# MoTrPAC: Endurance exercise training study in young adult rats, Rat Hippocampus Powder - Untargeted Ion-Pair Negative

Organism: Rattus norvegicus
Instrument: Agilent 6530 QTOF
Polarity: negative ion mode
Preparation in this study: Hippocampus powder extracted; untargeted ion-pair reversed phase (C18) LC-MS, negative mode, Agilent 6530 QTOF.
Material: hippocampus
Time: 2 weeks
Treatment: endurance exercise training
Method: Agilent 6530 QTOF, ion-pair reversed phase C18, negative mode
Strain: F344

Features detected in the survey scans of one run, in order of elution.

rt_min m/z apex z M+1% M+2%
7.89 530.994 1.1e3 - - -
7.89 724.995 1.0e3 - - -
7.90 691.029 4.6e3 - - -
7.90 429.988 2.6e3 - - -
7.90 1009.048 2.4e3 - - -
7.90 748.005 1.6e3 - - -
7.90 599.986 1.4e3 - - -
7.90 486.966 1.4e3 - - -
7.90 1137.988 1.2e3 - - -
7.90 440.966 1.1e3 - - -
7.92 492.984 2.9e3 - - -
7.92 789.004 2.4e3 - - -
7.92 1100.045 2.2e3 1 48 -
7.92 423.971 2.2e3 - - -
7.92 509.017 2.2e3 - - -
7.92 1113.042 2.0e3 - - -
7.92 524.983 1.8e3 - - -
7.92 520.976 1.5e3 - - -
7.92 1094.025 1.4e3 - - -
7.92 946.012 1.4e3 - - -
7.92 769.991 1.3e3 - - -
7.92 1129.009 1.3e3 - - -
7.92 511.993 1.2e3 - - -
7.92 1135.022 1.2e3 - - -
7.92 832.983 1.2e3 - - -
7.92 492.063 1.0e3 - - -
7.94 505.976 1.4e3 - - -
7.94 483.992 1.1e3 - - -
7.94 873.982 1.0e3 - - -
7.95 448.999 1.0e3 - - -
7.97 1032.032 3.2e3 - - -
7.97 1054.010 1.9e3 - - -
7.97 1010.052 1.8e3 - - -
7.99 1078.022 3.9e3 - - -
7.99 1071.051 3.2e3 - - -
7.99 1057.047 2.3e3 - - -
7.99 1041.032 1.9e3 - - -
7.99 709.020 1.8e3 - - -
7.99 792.990 1.7e3 - - -
7.99 801.989 1.2e3 - - -
8.00 622.037 4.4e3 - - -
8.00 717.018 4.0e3 - - -
8.00 517.002 2.9e3 - - -
8.00 1087.017 2.2e3 - - -
8.00 782.064 2.1e3 - - -
8.00 851.975 1.8e3 1 35 -
8.00 1124.011 1.8e3 - - -
8.00 992.038 1.3e3 - - -
8.00 939.002 1.0e3 - - -
8.02 733.033 4.8e3 - - -
8.02 363.028 4.7e3 - - -
8.02 607.027 3.7e3 1 39 -
8.02 1112.067 3.2e3 - - -
8.02 1065.043 3.1e3 - - -
8.02 532.010 2.9e3 - - -
8.02 1043.059 2.9e3 1 58 -
8.02 461.944 1.9e3 - - -
8.02 895.044 1.7e3 - - -
8.02 1095.560 1.5e3 - - -
8.02 1154.030 1.2e3 - - -
8.02 434.042 1.2e3 - - -
8.02 829.997 1.1e3 - - -
8.04 769.017 4.1e3 - - -
8.04 1080.582 3.9e3 - - -
8.04 810.982 2.1e3 - - -
8.04 921.048 1.9e3 - - -
8.04 697.086 1.8e3 - - -
8.04 728.063 1.8e3 - - -
8.04 902.552 1.7e3 - - -
8.04 913.543 1.7e3 - - -
8.04 541.984 1.4e3 - - -
8.04 838.978 1.0e3 - - -
8.09 754.061 3.1e3 1 30 -
8.09 1126.116 2.0e3 - - -
8.09 734.085 1.3e3 - - -
8.09 785.044 1.0e3 - - -
8.10 817.057 4.5e3 1 34 21
8.10 769.072 3.9e3 - - -
8.10 833.065 2.8e3 - - -
8.10 1139.099 2.3e3 - - -
8.10 749.093 2.0e3 - - -
8.10 917.051 1.9e3 - - -
8.10 902.036 1.4e3 - - -
8.10 542.020 1.2e3 - - -
8.12 854.044 1.2e3 - - -
8.14 381.009 1.4e3 - - -
8.14 1002.023 1.1e3 - - -
8.15 336.014 1.2e3 - - -
8.15 996.002 1.0e3 - - -
8.17 699.075 1.5e3 - - -
8.19 721.054 1.3e3 - - -
8.27 982.013 1.1e3 - - -
8.30 505.001 1.3e3 - - -
8.30 507.975 1.2e3 - - -
8.30 116.929 1.2e3 - - -
8.34 422.996 1.2e3 - - -
8.35 434.071 1.6e3 1 41 -
8.39 643.250 1.0e3 - - -
8.42 161.914 1.0e3 - - -
8.44 130.945 1.8e3 - - -
8.49 1056.184 3.7e3 - - -
8.49 516.011 3.1e3 - - -
8.49 942.113 2.4e3 - - -
8.49 815.024 1.6e3 - - -
8.50 1079.137 4.8e3 - - -
8.50 1096.101 4.2e3 1 39 54
8.50 670.092 2.8e3 - - -
8.50 1013.163 1.8e3 - - -
8.50 1077.183 1.7e3 - - -
8.50 1071.150 1.7e3 - - -
8.50 1161.142 1.6e3 - - -
8.50 63.616 1.5e3 - - -
8.50 666.102 1.5e3 - - -
8.50 51.229 1.5e3 - - -
8.50 64.747 1.4e3 - - -
8.50 65.396 1.2e3 - - -
8.50 52.928 1.2e3 - - -
8.50 64.261 1.2e3 - - -
8.52 504.045 4.0e3 - - -
8.52 61.618 2.9e3 - - -
8.52 1070.651 2.7e3 - - -
8.52 793.047 2.6e3 - - -
8.52 63.294 2.3e3 - - -
8.52 81.932 2.2e3 - - -
8.52 792.090 1.9e3 - - -
8.52 61.538 1.8e3 - - -
8.52 897.118 1.8e3 - - -
8.52 79.151 1.7e3 - - -
8.52 96.970 1.6e3 - - -
8.52 707.137 1.5e3 - - -
8.52 127.430 1.4e3 - - -
8.52 319.036 1.4e3 - - -
8.52 907.605 1.3e3 - - -
8.52 809.059 1.2e3 - - -
8.52 52.855 1.2e3 - - -
8.52 51.374 1.1e3 - - -
8.52 463.990 1.0e3 - - -
8.53 60.038 4.1e3 - - -
8.53 60.010 3.9e3 - - -
8.53 59.909 3.7e3 - - -
8.53 60.117 3.5e3 - - -
8.53 61.116 3.5e3 - - -
8.53 59.803 3.3e3 - - -
8.53 124.245 2.9e3 - - -
8.53 59.854 2.8e3 - - -
8.53 80.507 2.8e3 - - -
8.53 89.838 2.4e3 - - -
8.53 78.961 2.4e3 - - -
8.53 102.172 2.3e3 - - -
8.53 102.237 2.1e3 - - -
8.53 91.795 2.1e3 - - -
8.53 100.743 2.0e3 - - -
8.53 91.888 1.9e3 - - -
8.53 443.987 1.8e3 - - -
8.53 100.678 1.7e3 - - -
8.53 89.651 1.6e3 - - -
8.53 74.275 1.6e3 - - -
8.53 100.936 1.6e3 - - -
8.53 80.447 1.6e3 - - -
8.53 89.699 1.6e3 - - -
8.53 60.194 1.5e3 - - -
8.53 89.930 1.4e3 - - -
8.53 125.360 1.3e3 - - -
8.53 125.942 1.3e3 - - -
8.53 63.133 1.2e3 - - -
8.53 126.471 1.2e3 - - -
8.53 218.103 1.1e3 - - -
8.53 62.493 1.1e3 - - -
8.55 59.880 4.4e3 - - -
8.55 888.633 3.5e3 2 69 -
8.55 80.566 3.3e3 - - -
8.55 61.063 3.3e3 - - -
8.55 885.624 3.1e3 2 56 -
8.55 61.168 2.9e3 - - -
8.55 79.210 2.8e3 - - -
8.55 79.267 2.8e3 - - -
8.55 80.625 2.6e3 - - -
8.55 89.744 2.5e3 - - -
8.55 79.329 2.2e3 - - -
8.55 61.222 2.0e3 - - -
8.55 80.685 1.8e3 - - -
8.55 62.387 1.7e3 - - -
8.55 61.274 1.7e3 - - -
8.55 75.177 1.7e3 - - -
8.55 63.374 1.7e3 - - -
8.55 124.457 1.7e3 - - -
8.55 125.799 1.7e3 - - -
8.55 90.767 1.6e3 - - -
8.55 90.815 1.6e3 - - -
8.55 60.955 1.4e3 - - -
8.55 63.346 1.4e3 - - -
8.55 100.614 1.3e3 - - -
8.55 1054.199 1.3e3 - - -
8.55 83.125 1.2e3 - - -
8.55 61.738 1.2e3 - - -
8.55 437.213 1.1e3 - - -
8.55 211.001 1.1e3 - - -
8.55 83.187 1.0e3 - - -
8.57 1070.149 3.8e3 - - -
8.57 61.697 3.0e3 - - -
